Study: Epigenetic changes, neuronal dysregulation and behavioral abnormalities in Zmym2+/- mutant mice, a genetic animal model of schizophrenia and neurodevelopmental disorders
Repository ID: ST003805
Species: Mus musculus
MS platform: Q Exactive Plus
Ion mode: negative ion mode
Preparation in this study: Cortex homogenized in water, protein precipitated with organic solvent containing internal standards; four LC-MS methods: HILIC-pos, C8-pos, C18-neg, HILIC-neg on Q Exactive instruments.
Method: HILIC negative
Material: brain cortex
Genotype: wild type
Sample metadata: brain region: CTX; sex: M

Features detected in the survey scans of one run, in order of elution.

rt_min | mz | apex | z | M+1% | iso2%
1.78 | 120.046 | 1.4e5 | - | - | -
1.78 | 233.078 | 1.3e5 | - | - | -
1.78 | 200.066 | 1.1e5 | - | - | -
1.78 | 96.045 | 1.8e5 | - | - | -
1.78 | 138.020 | 1.3e5 | - | - | -
1.79 | 101.024 | 9.0e5 | - | - | -
1.79 | 154.034 | 2.4e5 | - | - | -
1.79 | 82.030 | 1.4e6 | - | - | -
1.79 | 122.025 | 6.3e5 | - | - | -
1.79 | 303.030 | 2.1e5 | - | - | -
1.79 | 122.976 | 1.6e5 | - | - | -
1.79 | 509.114 | 1.4e5 | - | - | -
1.79 | 301.021 | 1.2e5 | - | - | -
1.80 | 76.970 | 1.2e6 | - | - | -
1.80 | 487.132 | 1.1e6 | 1 | 22 | 7
1.80 | 244.060 | 6.9e5 | - | - | -
1.80 | 100.934 | 3.9e5 | - | - | -
1.80 | 95.997 | 3.5e5 | - | - | -
1.80 | 242.695 | 3.4e5 | - | - | -
1.80 | 347.048 | 2.3e5 | - | - | -
1.80 | 325.066 | 5.4e5 | 1 | 20 | -
1.80 | 124.040 | 4.2e5 | - | - | -
1.80 | 138.056 | 3.5e5 | - | - | -
1.80 | 381.007 | 2.9e5 | - | - | -
1.80 | 243.427 | 2.1e5 | - | - | -
1.80 | 94.030 | 1.9e5 | - | - | -
1.80 | 132.030 | 1.6e5 | - | - | -
1.80 | 506.326 | 1.3e5 | - | - | -
1.80 | 220.083 | 1.2e5 | - | - | -
1.80 | 243.434 | 1.2e5 | - | - | -
1.80 | 481.313 | 1.2e5 | - | - | -
1.80 | 303.084 | 1.1e5 | - | - | -
1.81 | 182.046 | 6.0e5 | - | - | -
1.81 | 117.019 | 4.2e5 | - | - | -
1.81 | 164.036 | 2.4e5 | - | - | -
1.81 | 246.070 | 1.6e5 | - | - | -
1.81 | 226.083 | 1.5e5 | - | - | -
1.81 | 122.025 | 6.7e5 | - | - | -
1.81 | 582.379 | 5.6e5 | - | - | -
1.81 | 116.072 | 1.1e5 | - | - | -
